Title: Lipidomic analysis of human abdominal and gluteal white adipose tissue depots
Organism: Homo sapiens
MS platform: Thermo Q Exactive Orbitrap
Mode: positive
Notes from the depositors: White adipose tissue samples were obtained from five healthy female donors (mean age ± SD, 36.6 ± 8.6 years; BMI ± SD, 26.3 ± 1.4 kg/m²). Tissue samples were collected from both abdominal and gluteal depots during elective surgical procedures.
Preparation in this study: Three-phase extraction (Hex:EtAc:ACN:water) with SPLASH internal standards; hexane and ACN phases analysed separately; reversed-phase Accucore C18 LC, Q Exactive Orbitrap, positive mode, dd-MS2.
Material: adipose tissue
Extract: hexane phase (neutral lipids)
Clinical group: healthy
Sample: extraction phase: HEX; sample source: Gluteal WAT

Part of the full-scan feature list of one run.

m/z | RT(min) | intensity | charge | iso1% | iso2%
885.695 | 17.01 | 7.6e5 | 1 | 61 | -
966.754 | 17.01 | 6.3e5 | 1 | 60 | -
913.722 | 17.01 | 5.7e5 | 1 | 63 | -
634.877 | 17.01 | 2.4e5 | - | - | -
280.163 | 17.01 | 1.7e5 | - | - | -
328.082 | 17.01 | 1.6e5 | - | - | -
861.638 | 17.06 | 1.8e6 | 1 | 60 | -
807.648 | 17.06 | 1.6e6 | 1 | 54 | 15
887.654 | 17.06 | 1.1e6 | 1 | 60 | -
913.667 | 17.06 | 9.5e5 | - | - | -
833.664 | 17.06 | 8.1e5 | 1 | 57 | -
329.006 | 17.06 | 7.9e5 | - | - | -
939.736 | 17.06 | 4.5e5 | - | - | -
926.783 | 17.06 | 3.0e5 | - | - | -
948.772 | 17.06 | 2.9e5 | 1 | 62 | -
915.672 | 17.06 | 1.9e5 | - | - | -
940.741 | 17.10 | 1.0e6 | 1 | 57 | -
947.710 | 17.10 | 9.8e5 | 1 | 71 | -
823.624 | 17.10 | 3.4e5 | - | - | -
844.707 | 17.15 | 8.9e5 | 1 | 81 | -
882.774 | 17.15 | 8.9e5 | - | - | -
992.772 | 17.15 | 7.8e5 | 1 | 81 | -
884.781 | 17.15 | 3.5e5 | - | - | -
937.725 | 17.19 | 1.4e6 | 1 | 59 | -
850.751 | 17.19 | 8.4e5 | 1 | 63 | -
878.725 | 17.19 | 5.7e5 | 1 | 63 | -
857.761 | 17.19 | 5.3e5 | - | - | -
547.473 | 17.24 | 1.1e6 | 1 | 39 | -
852.709 | 17.24 | 8.7e5 | 1 | 62 | -
816.571 | 17.24 | 2.0e5 | - | - | -
911.711 | 17.28 | 1.5e6 | 1 | 69 | -
942.811 | 17.28 | 9.7e5 | 1 | 59 | -
828.593 | 17.28 | 4.9e5 | - | - | -
863.637 | 17.33 | 1.6e6 | - | - | -
549.489 | 17.33 | 1.3e6 | 1 | 37 | -
883.778 | 17.33 | 8.9e5 | - | - | -
934.806 | 17.33 | 7.7e5 | - | - | -
452.323 | 17.33 | 7.4e5 | - | - | -
601.520 | 17.33 | 7.1e5 | 1 | 41 | -
831.647 | 17.33 | 7.0e5 | - | - | -
617.564 | 17.33 | 3.9e5 | - | - | -
853.609 | 17.33 | 3.4e5 | - | - | -
869.796 | 17.33 | 2.7e5 | - | - | -
285.243 | 17.33 | 1.9e5 | - | - | -
253.217 | 17.33 | 1.8e5 | - | - | -
738.717 | 17.37 | 1.0e6 | 1 | 51 | -
935.811 | 17.37 | 9.3e5 | - | - | -
782.688 | 17.37 | 8.7e5 | 1 | 60 | -
573.489 | 17.37 | 8.6e5 | - | - | -
999.609 | 17.37 | 3.0e5 | - | - | -
855.609 | 17.37 | 2.6e5 | - | - | -
495.442 | 17.41 | 1.2e6 | - | - | -
880.738 | 17.41 | 1.0e6 | - | - | -
733.575 | 17.41 | 9.7e5 | 1 | 51 | -
773.666 | 17.41 | 4.8e5 | - | - | -
747.651 | 17.41 | 4.5e5 | 1 | 53 | -
853.769 | 17.41 | 4.0e5 | - | - | -
816.581 | 17.41 | 3.4e5 | - | - | -
973.596 | 17.41 | 2.9e5 | - | - | -
531.409 | 17.41 | 2.9e5 | - | - | -
439.379 | 17.46 | 1.7e6 | 1 | 42 | -
930.813 | 17.46 | 1.5e6 | 1 | 58 | -
889.651 | 17.46 | 1.4e6 | - | - | -
575.504 | 17.46 | 1.2e6 | 1 | 38 | -
772.642 | 17.46 | 1.1e6 | - | - | -
545.458 | 17.46 | 7.6e5 | 1 | 28 | -
827.591 | 17.46 | 5.7e5 | - | - | -
880.628 | 17.46 | 4.8e5 | 1 | 77 | -
788.611 | 17.46 | 4.1e5 | - | - | -
906.642 | 17.46 | 3.4e5 | - | - | -
584.474 | 17.46 | 2.5e5 | - | - | -
530.406 | 17.46 | 2.3e5 | - | - | -
600.469 | 17.46 | 2.1e5 | - | - | -
491.410 | 17.50 | 1.8e6 | 1 | 38 | -
816.646 | 17.50 | 1.3e6 | - | - | -
523.473 | 17.50 | 1.2e6 | 1 | 39 | -
907.816 | 17.50 | 1.0e6 | - | - | -
764.584 | 17.50 | 8.6e5 | 1 | 55 | -
854.609 | 17.50 | 6.0e5 | - | - | -
764.791 | 17.50 | 4.4e5 | - | - | -
263.237 | 17.50 | 3.5e5 | - | - | -
931.759 | 17.50 | 3.2e5 | - | - | -
396.367 | 17.50 | 3.2e5 | - | - | -
932.831 | 17.54 | 1.2e6 | 1 | 90 | -
880.794 | 17.54 | 9.3e5 | 1 | 81 | -
852.764 | 17.54 | 8.6e5 | - | - | -
995.789 | 17.54 | 6.7e5 | - | - | -
858.719 | 17.54 | 6.0e5 | - | - | -
936.767 | 17.54 | 3.0e5 | - | - | -
599.504 | 17.54 | 3.0e5 | - | - | -
816.772 | 17.59 | 1.6e6 | 1 | 59 | -
799.683 | 17.59 | 7.2e5 | - | - | -
957.639 | 17.59 | 3.4e5 | - | - | -
907.641 | 17.59 | 3.1e5 | - | - | -
577.520 | 17.63 | 1.6e6 | 1 | 38 | -
909.751 | 17.63 | 1.2e6 | - | - | -
904.740 | 17.63 | 6.8e5 | 1 | 42 | -
916.672 | 17.63 | 6.6e5 | - | - | -
423.199 | 17.63 | 4.3e5 | - | - | -
779.619 | 17.63 | 3.8e5 | - | - | -
343.132 | 17.63 | 2.3e5 | - | - | -
610.542 | 17.63 | 2.2e5 | - | - | -
518.430 | 17.63 | 2.1e5 | - | - | -
859.679 | 17.68 | 5.6e5 | - | - | -
825.699 | 17.68 | 3.9e5 | - | - | -
273.168 | 17.68 | 3.9e5 | - | - | -
332.332 | 17.68 | 3.1e5 | - | - | -
618.349 | 17.68 | 2.8e5 | - | - | -
281.248 | 17.68 | 2.5e5 | - | - | -
872.756 | 17.72 | 1.7e6 | - | - | -
842.640 | 17.72 | 1.3e6 | - | - | -
941.688 | 17.72 | 1.3e6 | 1 | 45 | -
930.758 | 17.72 | 3.4e5 | - | - | -
879.622 | 17.72 | 3.0e5 | - | - | -
365.106 | 17.72 | 2.4e5 | - | - | -
933.654 | 17.72 | 2.0e5 | - | - | -
939.686 | 17.76 | 1.0e6 | 1 | 64 | -
887.650 | 17.76 | 9.4e5 | - | - | -
902.818 | 17.76 | 3.9e5 | - | - | -
774.734 | 17.76 | 3.7e5 | - | - | -
646.381 | 17.76 | 3.5e5 | - | - | -
935.767 | 17.76 | 3.3e5 | - | - | -
854.774 | 17.76 | 2.7e5 | - | - | -
658.512 | 17.76 | 2.6e5 | - | - | -
280.163 | 17.76 | 1.7e5 | - | - | -
913.767 | 17.81 | 9.0e5 | - | - | -
551.504 | 17.81 | 4.1e5 | - | - | -
299.258 | 17.81 | 2.7e5 | - | - | -
699.256 | 17.81 | 2.6e5 | - | - | -
453.325 | 17.81 | 2.6e5 | - | - | -
913.668 | 17.85 | 1.2e6 | 1 | 54 | -
861.640 | 17.85 | 7.9e5 | 1 | 66 | -
1035.688 | 17.85 | 2.0e5 | - | - | -
786.661 | 17.89 | 4.1e5 | - | - | -
947.715 | 17.89 | 4.0e5 | - | - | -
752.748 | 17.89 | 3.8e5 | - | - | -
447.279 | 17.89 | 2.9e5 | - | - | -
507.442 | 17.89 | 2.4e5 | - | - | -
778.633 | 17.89 | 2.1e5 | - | - | -
343.296 | 17.89 | 2.1e5 | - | - | -
685.493 | 17.89 | 2.1e5 | - | - | -
603.535 | 17.94 | 9.5e5 | 1 | 38 | -
965.701 | 17.94 | 8.5e5 | 1 | 63 | 99
773.607 | 17.94 | 8.4e5 | 1 | 47 | -
851.656 | 17.94 | 7.2e5 | 1 | 67 | -
413.267 | 17.94 | 6.0e5 | - | - | -
860.684 | 17.94 | 3.9e5 | - | - | -
804.631 | 17.94 | 3.6e5 | - | - | -
384.208 | 17.94 | 1.8e5 | - | - | -
372.320 | 17.94 | 1.7e5 | - | - | -
825.639 | 17.98 | 1.3e6 | 1 | 60 | 26
946.840 | 17.98 | 1.2e6 | 1 | 62 | -
799.625 | 17.98 | 1.0e6 | 1 | 49 | 22
803.768 | 17.98 | 6.0e5 | - | - | -
973.805 | 17.98 | 4.0e5 | - | - | -
681.487 | 17.98 | 2.3e5 | - | - | -
935.786 | 17.98 | 2.1e5 | - | - | -
379.917 | 17.98 | 2.0e5 | - | - | -
393.291 | 17.98 | 2.0e5 | - | - | -
884.733 | 18.02 | 1.7e6 | 1 | 56 | -
776.752 | 18.02 | 1.3e6 | 1 | 49 | -
939.740 | 18.02 | 9.3e5 | 1 | 59 | -
885.695 | 18.02 | 6.5e5 | 1 | 58 | -
747.591 | 18.02 | 2.6e5 | - | - | -
447.904 | 18.02 | 2.1e5 | - | - | -
451.231 | 18.02 | 2.1e5 | - | - | -
584.527 | 18.02 | 1.8e5 | - | - | -
877.790 | 18.07 | 6.8e5 | - | - | -
923.844 | 18.07 | 5.8e5 | - | - | -
750.737 | 18.07 | 3.7e5 | - | - | -
958.675 | 18.07 | 3.1e5 | 1 | 67 | -
634.878 | 18.07 | 2.4e5 | - | - | -
913.725 | 18.11 | 8.8e5 | 1 | 69 | -
936.825 | 18.11 | 4.0e5 | 1 | 92 | -
650.683 | 18.11 | 3.4e5 | - | - | -
966.813 | 18.11 | 2.3e5 | - | - | -
910.751 | 18.15 | 1.3e6 | 1 | 65 | -
859.722 | 18.15 | 9.3e5 | - | - | -
942.699 | 18.15 | 6.5e5 | 1 | 52 | -
975.742 | 18.15 | 5.2e5 | - | - | -
447.348 | 18.15 | 2.1e5 | - | - | -
927.730 | 18.19 | 9.8e5 | - | - | -
802.767 | 18.19 | 9.8e5 | - | - | -
887.711 | 18.19 | 8.0e5 | 1 | 60 | -
869.811 | 18.19 | 5.6e5 | - | - | -
918.720 | 18.19 | 4.4e5 | - | - | -
341.305 | 18.19 | 2.8e5 | - | - | -
949.791 | 18.24 | 1.7e6 | 1 | 31 | 19
938.784 | 18.24 | 7.0e5 | 1 | 49 | -
881.632 | 18.24 | 6.0e5 | - | - | -
849.771 | 18.24 | 5.6e5 | - | - | -
875.791 | 18.24 | 3.3e5 | - | - | -
641.466 | 18.24 | 2.6e5 | - | - | -
820.650 | 18.28 | 9.9e5 | - | - | -
1027.642 | 18.28 | 4.6e5 | - | - | -
309.228 | 18.28 | 2.6e5 | - | - | -
488.483 | 18.33 | 7.3e5 | - | - | -
819.482 | 18.33 | 6.3e5 | - | - | -
889.772 | 18.33 | 4.6e5 | - | - | -
474.307 | 18.33 | 4.2e5 | - | - | -
305.304 | 18.33 | 3.7e5 | - | - | -
775.685 | 18.37 | 1.2e6 | - | - | -
867.671 | 18.37 | 1.1e6 | - | - | -
845.538 | 18.41 | 6.1e5 | - | - | -
792.807 | 18.46 | 1.7e6 | - | - | -
601.521 | 18.46 | 1.6e6 | 1 | 51 | -
996.800 | 18.50 | 1.6e6 | 1 | 57 | -
801.694 | 18.54 | 1.3e6 | - | - | -
312.363 | 18.54 | 6.4e5 | - | - | -
545.458 | 18.59 | 1.7e6 | 1 | 40 | -
599.504 | 18.63 | 1.2e6 | - | - | -
604.581 | 18.68 | 8.7e5 | - | - | -
728.516 | 18.68 | 4.8e5 | - | - | -
827.710 | 18.72 | 1.3e6 | - | - | -
969.719 | 18.76 | 1.7e6 | 1 | 60 | -
879.744 | 18.76 | 1.2e6 | - | - | -
926.812 | 18.76 | 1.1e6 | - | - | -
447.279 | 18.76 | 3.9e5 | - | - | -
680.479 | 18.76 | 3.7e5 | - | - | -
901.779 | 18.81 | 9.8e5 | - | - | -
327.078 | 18.81 | 4.3e5 | - | - | -
419.317 | 18.81 | 4.2e5 | - | - | -
802.698 | 18.85 | 1.3e6 | - | - | -
915.680 | 18.85 | 1.0e6 | 1 | 75 | -
916.793 | 18.85 | 9.2e5 | 1 | 83 | -
395.364 | 18.85 | 9.1e5 | - | - | -
646.378 | 18.85 | 3.1e5 | - | - | -
853.732 | 18.89 | 1.2e6 | - | - | -
871.873 | 18.89 | 1.2e6 | - | - | -
446.276 | 18.89 | 1.2e6 | - | - | -
891.786 | 18.89 | 7.3e5 | - | - | -
597.488 | 18.89 | 6.7e5 | - | - | -
960.685 | 18.89 | 6.7e5 | - | - | -
561.488 | 18.89 | 6.5e5 | - | - | -
850.784 | 18.89 | 5.3e5 | - | - | -
752.674 | 18.94 | 1.3e6 | 1 | 52 | -
418.244 | 18.94 | 1.2e6 | - | - | -
827.659 | 18.94 | 1.0e6 | 1 | 80 | -
464.359 | 18.94 | 5.1e5 | - | - | -
259.154 | 18.94 | 3.6e5 | - | - | -
329.006 | 18.94 | 3.4e5 | - | - | -
535.473 | 18.98 | 1.3e6 | 1 | 45 | -
507.442 | 18.98 | 8.1e5 | - | - | -
424.364 | 18.98 | 4.6e5 | - | - | -
533.457 | 18.98 | 4.6e5 | - | - | -
628.552 | 18.98 | 4.4e5 | - | - | -
332.332 | 18.98 | 2.9e5 | - | - | -
832.806 | 19.02 | 1.1e6 | - | - | -
684.488 | 19.02 | 4.9e5 | - | - | -
853.668 | 19.07 | 1.7e6 | 1 | 52 | 23
905.692 | 19.07 | 8.1e5 | - | - | -
279.160 | 19.07 | 4.9e5 | - | - | -
394.353 | 19.07 | 4.0e5 | - | - | -
544.458 | 19.07 | 3.9e5 | - | - | -
664.457 | 19.07 | 3.6e5 | - | - | -
327.382 | 19.07 | 2.8e5 | - | - | -
769.713 | 19.11 | 8.3e5 | - | - | -
371.316 | 19.11 | 4.5e5 | - | - | -
305.304 | 19.11 | 3.9e5 | - | - | -
638.575 | 19.11 | 3.6e5 | - | - | -
565.568 | 19.11 | 3.4e5 | - | - | -
879.682 | 19.15 | 1.2e6 | 1 | 82 | -
927.801 | 19.15 | 8.3e5 | - | - | -
509.458 | 19.15 | 8.3e5 | - | - | -
327.008 | 19.15 | 5.5e5 | - | - | -
313.144 | 19.15 | 4.6e5 | - | - | -
912.800 | 19.20 | 1.4e6 | - | - | -
975.823 | 19.20 | 1.3e6 | 1 | 66 | -
946.839 | 19.20 | 1.2e6 | 1 | 55 | -
995.728 | 19.20 | 9.8e5 | 1 | 73 | -
940.797 | 19.20 | 8.9e5 | - | - | -
960.800 | 19.20 | 6.6e5 | - | - | -
998.816 | 19.24 | 1.6e6 | 1 | 74 | -
517.431 | 19.24 | 3.9e5 | - | - | -
286.238 | 19.24 | 3.4e5 | - | - | -
368.426 | 19.28 | 3.7e5 | - | - | -
894.810 | 19.33 | 8.9e5 | - | - | -
847.555 | 19.41 | 1.4e6 | - | - | -
803.718 | 19.46 | 1.2e6 | - | - | -
903.798 | 19.59 | 1.3e6 | - | - | -
919.717 | 19.63 | 1.5e6 | - | - | -
263.237 | 19.72 | 5.2e5 | - | - | -
482.406 | 19.76 | 6.6e5 | - | - | -
953.758 | 19.81 | 1.4e6 | - | - | -
551.505 | 19.81 | 6.9e5 | - | - | -
578.524 | 19.85 | 6.1e5 | - | - | -
488.396 | 19.85 | 4.7e5 | - | - | -
945.713 | 19.89 | 1.6e6 | - | - | -
295.228 | 19.89 | 4.1e5 | - | - | -
943.719 | 19.94 | 1.1e6 | - | - | -
438.380 | 19.94 | 7.1e5 | - | - | -
313.274 | 19.94 | 6.2e5 | - | - | -
596.439 | 19.94 | 4.9e5 | - | - | -
516.427 | 19.98 | 8.6e5 | - | - | -
787.680 | 19.98 | 8.3e5 | - | - | -
589.521 | 19.98 | 7.9e5 | - | - | -
279.233 | 19.98 | 3.5e5 | - | - | -
535.473 | 20.02 | 1.8e6 | 1 | 54 | -
886.859 | 20.02 | 1.2e6 | - | - | -
907.703 | 20.02 | 8.1e5 | - | - | -
371.317 | 20.02 | 3.7e5 | - | - | -
855.687 | 20.07 | 1.7e6 | 1 | 49 | -
392.289 | 20.07 | 6.6e5 | - | - | -
778.731 | 20.07 | 6.5e5 | - | - | -
378.249 | 20.07 | 4.9e5 | - | - | -
313.144 | 20.07 | 3.6e5 | - | - | -
329.006 | 20.07 | 3.5e5 | - | - | -
284.332 | 20.07 | 3.0e5 | - | - | -
396.367 | 20.07 | 2.2e5 | - | - | -
906.794 | 20.11 | 1.5e6 | - | - | -
561.489 | 20.11 | 1.3e6 | 1 | 50 | -
509.458 | 20.11 | 9.1e5 | - | - | -
587.505 | 20.11 | 7.3e5 | - | - | -
508.386 | 20.11 | 6.4e5 | - | - | -
933.716 | 20.15 | 1.4e6 | 1 | 53 | -
916.796 | 20.15 | 1.1e6 | - | - | -
829.668 | 20.15 | 9.8e5 | - | - | -
971.740 | 20.15 | 8.8e5 | - | - | -
251.186 | 20.15 | 7.8e5 | - | - | -
612.557 | 20.15 | 6.0e5 | - | - | -
570.458 | 20.15 | 3.7e5 | - | - | -
962.818 | 20.20 | 1.6e6 | 1 | 54 | -
940.825 | 20.20 | 9.0e5 | - | - | -
917.759 | 20.20 | 8.5e5 | - | - | -
663.455 | 20.20 | 6.8e5 | - | - | -
552.413 | 20.20 | 5.8e5 | - | - | -
272.259 | 20.24 | 7.1e5 | - | - | -
312.363 | 20.24 | 5.9e5 | - | - | -
269.212 | 20.28 | 3.0e5 | - | - | -
854.764 | 20.33 | 8.7e5 | - | - | -
921.726 | 20.46 | 1.5e6 | - | - | -
890.051 | 20.63 | 7.4e5 | - | - | -
876.864 | 20.68 | 1.8e6 | - | - | -
508.386 | 20.68 | 5.2e5 | - | - | -
601.449 | 20.72 | 6.8e5 | - | - | -
830.760 | 20.76 | 1.5e6 | - | - | -
843.688 | 20.76 | 8.8e5 | - | - | -
263.237 | 20.76 | 4.3e5 | - | - | -
869.703 | 20.85 | 1.8e6 | - | - | -
804.746 | 20.85 | 1.2e6 | - | - | -
901.731 | 20.85 | 1.2e6 | - | - | -
817.670 | 20.94 | 9.4e5 | - | - | -
896.767 | 20.94 | 8.5e5 | - | - | -
958.793 | 20.94 | 8.1e5 | - | - | -
474.307 | 20.94 | 3.8e5 | - | - | -
921.726 | 20.98 | 1.1e6 | - | - | -
947.734 | 20.98 | 1.0e6 | - | - | -
795.729 | 20.98 | 5.8e5 | - | - | -
279.232 | 20.98 | 4.9e5 | - | - | -
394.354 | 20.98 | 3.6e5 | - | - | -
906.793 | 21.03 | 1.8e6 | - | - | -
955.774 | 21.03 | 9.1e5 | - | - | -
884.806 | 21.03 | 8.3e5 | - | - | -
464.359 | 21.03 | 6.1e5 | - | - | -
833.745 | 21.03 | 4.8e5 | - | - | -
612.558 | 21.03 | 4.0e5 | - | - | -
488.396 | 21.07 | 5.4e5 | - | - | -
391.285 | 21.11 | 1.6e6 | - | - | -
862.652 | 21.11 | 1.5e6 | - | - | -
1004.864 | 21.11 | 6.4e5 | - | - | -
818.761 | 21.11 | 5.1e5 | - | - | -
882.792 | 21.16 | 1.2e6 | 1 | 82 | -
418.244 | 21.16 | 1.2e6 | - | - | -
964.834 | 21.16 | 1.1e6 | 1 | 63 | -
909.728 | 21.16 | 1.0e6 | 1 | 79 | -
452.323 | 21.16 | 9.4e5 | - | - | -
663.455 | 21.16 | 7.4e5 | - | - | -
295.227 | 21.16 | 6.0e5 | - | - | -
552.412 | 21.16 | 5.0e5 | - | - | -
919.773 | 21.20 | 1.6e6 | 1 | 77 | -
858.795 | 21.20 | 1.5e6 | 1 | 59 | -
956.849 | 21.20 | 7.3e5 | - | - | -
297.243 | 21.20 | 5.0e5 | - | - | -
269.211 | 21.20 | 3.4e5 | - | - | -
509.494 | 21.20 | 2.5e5 | - | - | -
957.787 | 21.24 | 1.5e6 | - | - | -
361.223 | 21.24 | 1.5e6 | - | - | -
844.776 | 21.24 | 1.1e6 | - | - | -
591.535 | 21.24 | 7.6e5 | - | - | -
327.254 | 21.24 | 4.7e5 | - | - | -
272.259 | 21.29 | 5.5e5 | - | - | -
596.438 | 21.33 | 6.5e5 | - | - | -
943.842 | 21.42 | 1.1e6 | - | - | -
601.520 | 21.73 | 1.0e6 | - | - | -
904.732 | 21.73 | 9.1e5 | - | - | -
821.743 | 21.81 | 9.9e5 | - | - | -
553.511 | 21.81 | 9.7e5 | - | - | -
850.003 | 21.81 | 5.6e5 | - | - | -
836.519 | 21.81 | 5.5e5 | - | - | -
549.489 | 21.86 | 1.7e6 | 1 | 33 | -
834.759 | 21.86 | 1.6e6 | 1 | 55 | -
887.827 | 21.90 | 1.4e6 | - | - | -
577.455 | 21.90 | 5.7e5 | - | - | -
877.641 | 21.95 | 1.1e6 | 1 | 57 | -
949.745 | 21.95 | 8.0e5 | 1 | 83 | -
924.745 | 21.95 | 6.8e5 | - | - | -
899.736 | 21.99 | 6.0e5 | - | - | -
923.730 | 22.03 | 1.0e6 | - | - | -
860.770 | 22.03 | 5.9e5 | - | - | -
664.459 | 22.03 | 3.7e5 | - | - | -
